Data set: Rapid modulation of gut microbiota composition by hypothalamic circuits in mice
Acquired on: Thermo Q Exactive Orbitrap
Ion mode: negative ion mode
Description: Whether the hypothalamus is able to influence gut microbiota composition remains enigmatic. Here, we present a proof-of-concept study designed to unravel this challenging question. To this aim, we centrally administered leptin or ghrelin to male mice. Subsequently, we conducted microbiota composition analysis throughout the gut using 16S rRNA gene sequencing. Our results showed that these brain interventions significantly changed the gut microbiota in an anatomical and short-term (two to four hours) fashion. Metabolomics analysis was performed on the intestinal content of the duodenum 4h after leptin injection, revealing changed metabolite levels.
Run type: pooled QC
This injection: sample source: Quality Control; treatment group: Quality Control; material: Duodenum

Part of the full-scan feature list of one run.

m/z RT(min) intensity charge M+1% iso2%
255.110 17.21 7.2e5 - - -
90.981 17.21 4.4e5 - - -
91.028 17.21 3.5e5 - - -
318.106 17.21 1.5e5 - - -
229.006 17.21 7.2e4 - - -
110.987 17.21 4.1e4 - - -
236.005 17.21 3.3e4 - - -
124.985 17.21 2.9e4 - - -
153.032 17.26 4.2e4 - - -
325.239 17.32 3.8e4 - - -
84.991 17.32 3.2e4 - - -
131.084 17.37 4.1e4 - - -
90.981 17.42 3.2e5 - - -
114.021 17.42 4.3e4 - - -
424.279 17.42 2.3e4 - - -
447.275 17.42 2.3e4 - - -
82.947 17.48 4.0e4 - - -
68.996 17.53 3.6e5 - - -
144.031 17.53 1.7e5 - - -
201.125 17.53 1.3e5 - - -
156.068 17.53 5.0e4 - - -
140.013 17.53 3.5e4 - - -
160.063 17.53 3.3e4 - - -
84.944 17.53 3.1e4 - - -
144.925 17.53 3.0e4 - - -
136.053 17.53 2.4e4 - - -
282.121 17.59 2.3e5 - - -
229.005 17.59 9.4e4 - - -
345.116 17.59 6.1e4 - - -
126.882 17.59 3.7e4 - - -
221.903 17.64 3.5e4 - - -
190.019 17.64 3.0e4 - - -
268.105 17.69 2.3e5 - - -
211.084 17.69 2.1e5 - - -
182.998 17.69 1.1e5 - - -
274.079 17.69 7.6e4 - - -
83.026 17.75 1.3e5 - - -
91.012 17.75 1.2e5 - - -
229.006 17.75 7.9e4 - - -
295.228 17.75 3.8e4 - - -
162.984 17.75 3.6e4 - - -
239.078 17.75 3.3e4 - - -
91.028 17.80 3.4e5 - - -
241.095 17.80 2.6e5 - - -
248.922 17.80 1.9e5 - - -
69.009 17.80 5.4e4 - - -
243.899 17.80 4.6e4 - - -
224.042 17.80 4.3e4 - - -
90.982 17.85 4.0e5 - - -
176.918 17.85 1.1e5 - - -
181.939 17.85 8.5e4 - - -
210.932 17.85 5.1e4 - - -
304.089 17.85 4.1e4 - - -
235.926 17.91 5.7e4 - - -
88.988 17.91 5.0e4 - - -
255.029 17.91 4.3e4 - - -
248.078 17.91 4.1e4 - - -
255.010 17.91 3.7e4 - - -
327.095 17.91 3.5e4 - - -
91.028 17.96 4.2e5 - - -
71.014 17.96 2.1e5 - - -
113.001 17.96 7.3e4 - - -
265.950 17.96 4.9e4 - - -
220.963 17.96 3.6e4 - - -
192.067 17.96 3.6e4 - - -
182.981 18.02 9.9e4 - - -
170.945 18.02 4.2e4 - - -
68.996 18.07 3.4e5 - - -
152.997 18.07 4.7e4 - - -
82.947 18.07 3.8e4 - - -
274.152 18.12 2.8e5 - - -
90.997 18.12 2.3e5 - - -
347.194 18.12 1.8e5 - - -
118.024 18.12 3.7e4 - - -
143.072 18.12 3.5e4 - - -
303.167 18.18 8.6e4 - - -
61.990 18.23 4.4e4 - - -
216.136 18.28 3.8e5 - - -
68.996 18.28 3.0e5 - - -
228.999 18.28 1.9e5 - - -
136.864 18.34 1.6e5 - - -
91.028 18.39 4.2e5 - - -
570.229 18.39 1.1e5 - - -
135.922 18.39 3.9e4 - - -
246.146 18.44 5.8e5 1 17 -
254.015 18.44 1.6e5 - - -
309.141 18.44 1.0e5 - - -
331.124 18.44 8.1e4 - - -
114.991 18.44 5.5e4 - - -
185.058 18.44 4.7e4 - - -
137.047 18.44 4.4e4 - - -
304.236 18.44 3.8e4 - - -
160.063 18.44 3.7e4 - - -
84.944 18.44 3.7e4 - - -
229.156 18.44 3.6e4 - - -
169.063 18.44 3.2e4 - - -
202.120 18.50 1.7e5 - - -
182.983 18.50 1.2e5 - - -
514.284 18.50 3.5e4 - - -
82.947 18.50 3.0e4 - - -
209.067 18.55 3.5e5 - - -
130.088 18.55 3.0e5 - - -
179.057 18.55 2.1e5 - - -
113.026 18.55 7.8e4 - - -
182.981 18.55 7.4e4 - - -
239.078 18.55 6.3e4 - - -
114.057 18.55 5.8e4 - - -
154.059 18.55 5.7e4 - - -
91.991 18.55 4.1e4 - - -
236.005 18.55 4.0e4 - - -
172.099 18.55 3.4e4 - - -
153.032 18.55 3.4e4 - - -
243.062 18.55 3.2e4 - - -
215.140 18.55 3.0e4 - - -
260.136 18.60 3.2e5 - - -
187.110 18.60 1.0e5 - - -
182.998 18.60 9.0e4 - - -
88.989 18.60 5.2e4 - - -
173.083 18.60 3.3e4 - - -
90.981 18.66 4.4e5 - - -
91.028 18.66 2.8e5 - - -
453.286 18.66 6.7e4 - - -
107.995 18.66 6.6e4 - - -
156.068 18.66 4.7e4 - - -
295.228 18.66 4.5e4 - - -
227.141 18.66 4.5e4 - - -
197.808 18.66 3.8e4 - - -
237.951 18.66 3.0e4 - - -
259.141 18.71 9.9e4 - - -
88.041 18.71 9.4e4 - - -
116.073 18.71 5.4e4 - - -
125.037 18.71 5.4e4 - - -
450.286 18.71 3.8e4 - - -
84.991 18.71 3.8e4 - - -
130.993 18.71 3.2e4 - - -
145.100 18.71 3.0e4 - - -
216.136 18.76 7.7e4 - - -
104.955 18.76 7.5e4 - - -
229.006 18.76 6.7e4 - - -
181.073 18.76 3.3e4 - - -
164.958 18.82 6.6e4 - - -
627.250 18.82 5.9e4 - - -
118.905 18.82 4.6e4 - - -
143.036 18.82 4.4e4 - - -
126.021 18.82 4.3e4 - - -
126.882 18.82 3.8e4 - - -
467.301 18.82 3.3e4 - - -
82.947 18.87 3.6e4 - - -
232.131 18.93 3.6e5 - - -
146.984 18.93 8.2e4 - - -
92.035 18.93 7.4e4 - - -
177.041 18.93 5.5e4 - - -
112.042 18.93 5.4e4 - - -
401.291 18.93 3.7e4 - - -
73.030 18.93 3.4e4 - - -
146.973 18.98 5.3e4 - - -
190.019 18.98 3.6e4 - - -
248.960 19.09 8.7e4 - - -
400.279 19.09 5.2e4 - - -
248.078 19.09 3.9e4 - - -
163.041 19.09 3.8e4 - - -
152.997 19.09 3.7e4 - - -
201.039 19.09 2.6e4 - - -
180.974 19.14 1.9e5 - - -
122.026 19.14 1.2e5 - - -
127.016 19.14 1.2e5 - - -
182.998 19.14 9.2e4 - - -
225.000 19.14 7.2e4 - - -
146.925 19.14 4.6e4 - - -
316.948 19.14 4.1e4 - - -
82.947 19.14 3.8e4 - - -
210.932 19.14 3.0e4 - - -
68.996 19.19 3.4e5 - - -
168.837 19.19 1.5e5 - - -
141.032 19.19 4.0e4 - - -
209.920 19.19 3.7e4 - - -
135.972 19.19 2.9e4 - - -
266.925 19.19 2.4e4 - - -
170.834 19.25 2.3e5 - - -
199.850 19.25 7.1e4 - - -
122.896 19.30 1.3e5 - - -
172.831 19.30 1.2e5 - - -
195.856 19.30 1.2e5 - - -
197.853 19.30 1.1e5 - - -
92.011 19.30 1.0e5 - - -
174.830 19.30 5.4e4 - - -
102.021 19.41 2.6e5 - - -
116.037 19.41 1.9e5 - - -
197.809 19.41 1.5e5 - - -
94.012 19.41 8.1e4 - - -
245.895 19.41 8.0e4 - - -
181.038 19.41 7.8e4 - - -
136.911 19.41 3.6e4 - - -
91.028 19.46 4.3e5 - - -
90.993 19.46 1.4e5 - - -
259.816 19.46 6.4e4 - - -
296.981 19.46 3.5e4 - - -
156.068 19.52 4.1e4 - - -
188.950 19.57 8.2e4 - - -
216.877 19.62 8.1e5 - - -
